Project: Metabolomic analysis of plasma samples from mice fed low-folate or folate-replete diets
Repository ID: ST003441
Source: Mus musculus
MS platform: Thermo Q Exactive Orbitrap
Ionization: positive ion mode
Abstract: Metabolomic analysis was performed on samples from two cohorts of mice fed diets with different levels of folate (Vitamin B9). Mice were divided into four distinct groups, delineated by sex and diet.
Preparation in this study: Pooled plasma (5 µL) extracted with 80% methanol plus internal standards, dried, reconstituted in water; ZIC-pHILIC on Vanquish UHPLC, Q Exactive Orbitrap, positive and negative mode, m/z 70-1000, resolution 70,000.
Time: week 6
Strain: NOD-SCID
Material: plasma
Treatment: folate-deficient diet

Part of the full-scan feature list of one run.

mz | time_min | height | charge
132.116 | 8.99 | 2.3e6 | -
744.679 | 8.99 | 1.2e6 | -
132.087 | 8.99 | 8.1e5 | -
132.072 | 9.01 | 3.7e6 | -
441.162 | 9.01 | 3.2e6 | 1
132.036 | 9.01 | 2.2e6 | -
385.003 | 9.01 | 7.3e5 | -
90.055 | 9.03 | 2.8e7 | 1
744.489 | 9.03 | 1.5e6 | -
86.060 | 9.03 | 8.7e5 | -
132.066 | 9.05 | 1.5e7 | 1
94.062 | 9.05 | 2.0e6 | -
458.167 | 9.05 | 1.6e6 | -
129.066 | 9.05 | 1.1e6 | -
407.075 | 9.09 | 2.2e6 | -
391.101 | 9.11 | 1.5e7 | -
307.026 | 9.11 | 7.3e6 | 1
230.096 | 9.11 | 1.4e6 | -
469.079 | 9.11 | 1.1e6 | -
306.030 | 9.13 | 1.9e6 | -
244.079 | 9.15 | 4.7e6 | 1
390.105 | 9.15 | 3.7e6 | -
759.211 | 9.15 | 7.5e5 | -
219.027 | 9.15 | 7.3e5 | -
203.053 | 9.17 | 6.4e7 | 1
386.146 | 9.17 | 6.2e6 | -
304.150 | 9.17 | 3.2e6 | 1
281.030 | 9.17 | 2.7e6 | -
392.105 | 9.17 | 2.2e6 | 1
616.175 | 9.17 | 2.0e6 | 1
385.149 | 9.17 | 1.4e6 | -
198.097 | 9.17 | 1.1e6 | -
301.074 | 9.17 | 1.1e6 | -
383.115 | 9.17 | 9.5e5 | -
309.129 | 9.19 | 5.2e6 | 1
744.587 | 9.21 | 1.0e6 | -
331.111 | 9.23 | 7.5e5 | -
101.071 | 9.25 | 3.9e6 | -
189.123 | 9.25 | 1.1e6 | -
147.070 | 9.25 | 8.0e5 | -
357.107 | 9.25 | 7.9e5 | -
152.032 | 9.26 | 2.1e6 | -
744.726 | 9.26 | 8.7e5 | -
169.058 | 9.28 | 1.9e7 | 1
151.048 | 9.28 | 4.2e6 | -
132.102 | 9.28 | 1.4e6 | -
185.032 | 9.28 | 1.1e6 | -
130.050 | 9.30 | 1.9e8 | 1
84.044 | 9.30 | 1.4e7 | -
148.080 | 9.30 | 9.0e6 | 1
229.118 | 9.30 | 1.2e6 | -
147.076 | 9.32 | 1.6e8 | 1
131.053 | 9.32 | 1.1e7 | 1
101.071 | 9.36 | 4.8e6 | -
171.076 | 9.36 | 3.2e6 | 1
130.054 | 9.36 | 1.1e6 | -
147.081 | 9.36 | 9.6e5 | -
144.982 | 9.38 | 3.7e6 | -
130.045 | 9.38 | 1.2e6 | -
148.074 | 9.38 | 1.1e6 | -
147.070 | 9.38 | 1.1e6 | -
89.060 | 9.38 | 1.0e6 | -
117.091 | 9.38 | 7.7e5 | -
126.022 | 9.46 | 2.5e7 | 1
773.075 | 9.46 | 8.7e5 | 1
133.061 | 9.48 | 2.6e6 | -
148.004 | 9.48 | 1.2e6 | -
251.036 | 9.48 | 1.1e6 | -
523.048 | 9.48 | 8.8e5 | -
398.032 | 9.50 | 7.6e5 | -
365.105 | 9.52 | 3.0e6 | 1
176.103 | 9.52 | 8.2e5 | -
155.043 | 9.56 | 1.1e6 | -
169.986 | 9.58 | 1.2e6 | -
204.134 | 9.58 | 7.4e5 | -
227.114 | 9.63 | 1.6e6 | 1
203.053 | 9.71 | 2.4e6 | -
219.097 | 9.71 | 2.0e6 | 1
599.949 | 9.71 | 9.7e5 | -
266.123 | 9.75 | 5.2e6 | 1
118.061 | 9.75 | 3.4e6 | 1
248.113 | 9.75 | 1.2e6 | 1
599.614 | 9.77 | 8.6e5 | 1
898.916 | 9.77 | 8.4e5 | 2
288.074 | 9.79 | 1.0e6 | -
399.144 | 9.79 | 7.3e5 | 1
118.061 | 9.81 | 4.0e6 | 1
106.050 | 9.81 | 3.8e6 | -
175.071 | 9.81 | 9.6e5 | -
110.057 | 9.83 | 9.8e5 | -
118.086 | 9.87 | 1.4e6 | -
148.060 | 9.89 | 5.7e6 | 1
154.074 | 9.89 | 5.1e6 | -
198.085 | 9.93 | 2.0e7 | 1
113.071 | 9.93 | 3.3e6 | 1
136.064 | 9.93 | 1.8e6 | -
115.087 | 9.93 | 1.0e6 | -
159.076 | 9.95 | 7.0e7 | 1
176.103 | 9.95 | 5.7e7 | 1
184.073 | 9.95 | 3.6e6 | 1
214.059 | 9.95 | 2.4e6 | 1
116.071 | 9.95 | 1.1e6 | -
220.067 | 9.95 | 1.0e6 | -
70.065 | 9.95 | 7.3e5 | -
233.915 | 10.03 | 8.5e5 | -
162.076 | 10.09 | 5.0e6 | 1
144.066 | 10.09 | 2.7e6 | 1
146.980 | 10.09 | 1.9e6 | -
139.055 | 10.11 | 1.2e6 | -
235.913 | 10.11 | 7.8e5 | -
144.982 | 10.15 | 4.2e6 | 1
365.105 | 10.19 | 8.7e5 | 1
104.107 | 10.23 | 8.4e6 | -
286.151 | 10.27 | 9.7e5 | 1
298.101 | 10.29 | 9.5e5 | -
276.119 | 10.31 | 6.2e6 | 1
212.043 | 10.33 | 1.1e6 | -
205.082 | 10.35 | 1.2e6 | -
104.107 | 10.37 | 2.8e7 | 1
90.091 | 10.37 | 8.2e5 | -
250.051 | 10.61 | 2.0e6 | 1
309.165 | 10.61 | 1.6e6 | 1
262.140 | 10.61 | 1.3e6 | 1
235.092 | 10.61 | 7.4e5 | -
241.031 | 10.63 | 3.1e6 | 1
263.013 | 10.63 | 1.3e6 | -
249.045 | 10.63 | 8.4e5 | -
245.038 | 10.63 | 8.3e5 | -
295.150 | 10.68 | 9.9e5 | 1
276.155 | 10.78 | 3.1e6 | 1
822.306 | 11.14 | 7.4e5 | -
337.171 | 11.20 | 2.6e6 | 1
755.686 | 11.20 | 7.4e5 | -
309.165 | 11.22 | 1.6e6 | -
295.150 | 11.22 | 1.3e6 | -
254.161 | 11.40 | 1.5e6 | 1
203.150 | 11.43 | 2.8e6 | 1
427.095 | 11.55 | 3.1e6 | 1
430.098 | 11.57 | 7.6e5 | 1
449.077 | 11.57 | 7.6e5 | -
304.161 | 11.65 | 2.7e6 | 1
370.073 | 11.65 | 7.6e5 | -
276.155 | 11.69 | 1.8e6 | 1
250.051 | 12.07 | 8.9e5 | -
157.170 | 12.09 | 1.0e6 | -
189.160 | 12.27 | 1.0e6 | -
215.016 | 12.51 | 3.6e6 | 1
160.076 | 12.53 | 1.1e6 | 1
191.139 | 12.54 | 4.7e6 | 1
116.071 | 12.58 | 6.5e6 | 1
115.087 | 12.58 | 1.5e6 | -
133.097 | 12.60 | 7.6e6 | 1
247.166 | 12.74 | 2.0e6 | -
137.071 | 12.78 | 8.9e5 | -
161.128 | 12.90 | 2.1e6 | 1
234.077 | 13.02 | 3.1e6 | 1
250.051 | 13.04 | 8.0e5 | -
147.113 | 13.63 | 1.8e7 | 1
130.086 | 13.63 | 1.5e7 | 1
169.095 | 13.63 | 1.5e6 | -
84.081 | 13.63 | 1.4e6 | 1
148.116 | 13.63 | 1.3e6 | -
137.103 | 13.65 | 1.4e6 | -
155.127 | 13.67 | 1.7e6 | -
191.077 | 13.69 | 1.2e6 | 1
130.097 | 14.12 | 7.3e5 | -
175.119 | 14.14 | 6.0e7 | 1
158.092 | 14.14 | 1.0e6 | -
176.116 | 14.14 | 8.9e5 | -
197.101 | 14.18 | 1.1e6 | -
185.127 | 14.22 | 1.0e7 | -
144.982 | 15.64 | 1.4e6 | -
118.086 | 15.99 | 7.9e5 | -
118.086 | 16.76 | 1.0e6 | -
213.098 | 17.16 | 2.9e6 | -
214.091 | 17.24 | 1.7e6 | -
118.086 | 17.24 | 1.1e6 | 1
212.095 | 17.50 | 3.8e7 | -
250.051 | 17.61 | 2.2e6 | -
144.982 | 17.83 | 1.8e6 | -
146.980 | 17.87 | 8.0e5 | -
234.077 | 17.89 | 6.8e6 | 1
128.947 | 17.91 | 8.0e5 | -
144.982 | 17.92 | 1.6e6 | -
128.949 | 17.92 | 1.4e6 | -
128.958 | 17.96 | 1.7e6 | -
614.809 | 17.98 | 1.3e6 | -
464.882 | 17.98 | 1.3e6 | -
73.065 | 17.98 | 1.0e6 | -
128.953 | 18.00 | 2.3e8 | 1
234.918 | 18.00 | 4.9e7 | 1
168.946 | 18.00 | 1.6e7 | 1
486.838 | 18.00 | 5.1e6 | 1
552.811 | 18.00 | 4.2e6 | 1
318.900 | 18.00 | 3.9e6 | -
424.864 | 18.00 | 3.7e6 | 1
208.938 | 18.00 | 3.6e6 | -
252.928 | 18.00 | 2.3e6 | -
358.892 | 18.00 | 2.2e6 | -
530.829 | 18.00 | 1.7e6 | -
486.864 | 18.00 | 1.5e6 | 1
420.866 | 18.00 | 1.2e6 | -
654.828 | 18.00 | 1.1e6 | 1
676.809 | 18.00 | 1.0e6 | -
274.910 | 18.02 | 4.4e7 | 1
340.881 | 18.02 | 2.1e7 | 1
380.874 | 18.02 | 1.3e7 | 1
446.846 | 18.02 | 8.6e6 | -
402.882 | 18.02 | 3.7e6 | 1
212.033 | 18.02 | 2.8e6 | 1
508.846 | 18.02 | 1.9e6 | 1
658.774 | 18.02 | 1.9e6 | 1
592.802 | 18.02 | 1.9e6 | 1
592.828 | 18.02 | 1.5e6 | 1
570.846 | 18.02 | 1.4e6 | -
166.975 | 18.02 | 1.2e6 | -
636.791 | 18.02 | 1.2e6 | -
354.895 | 18.02 | 1.0e6 | -
314.902 | 18.04 | 2.7e6 | 1
157.083 | 18.04 | 2.3e6 | -
213.146 | 18.04 | 1.4e6 | 1
764.736 | 18.04 | 7.9e5 | -
296.918 | 18.06 | 2.1e6 | -
128.915 | 18.06 | 8.9e5 | -
89.060 | 18.12 | 8.9e5 | -
95.060 | 18.20 | 8.4e5 | -
144.982 | 18.27 | 1.6e6 | -
258.936 | 18.33 | 9.7e5 | -
112.980 | 18.33 | 9.6e5 | -
324.908 | 18.33 | 7.6e5 | -
144.927 | 18.46 | 3.6e6 | -
250.051 | 18.52 | 9.8e6 | 1
243.981 | 18.54 | 1.0e6 | 1
160.901 | 18.56 | 3.2e6 | 1
176.875 | 18.58 | 1.7e6 | -
252.048 | 18.58 | 8.1e5 | -
89.060 | 18.58 | 7.5e5 | -
128.953 | 18.96 | 3.6e6 | -
95.060 | 18.96 | 1.1e6 | 1
112.087 | 18.96 | 8.2e5 | -
88.076 | 18.96 | 8.0e5 | -
89.060 | 19.06 | 8.9e5 | -
128.953 | 19.53 | 2.2e6 | -
89.060 | 19.67 | 8.3e5 | -
88.076 | 19.67 | 7.3e5 | -
172.133 | 19.69 | 7.3e5 | -
102.055 | 19.83 | 9.6e5 | -
212.095 | 19.94 | 4.6e7 | 1
234.077 | 19.94 | 7.1e6 | -
118.086 | 19.94 | 1.2e6 | -
95.060 | 19.94 | 1.0e6 | -
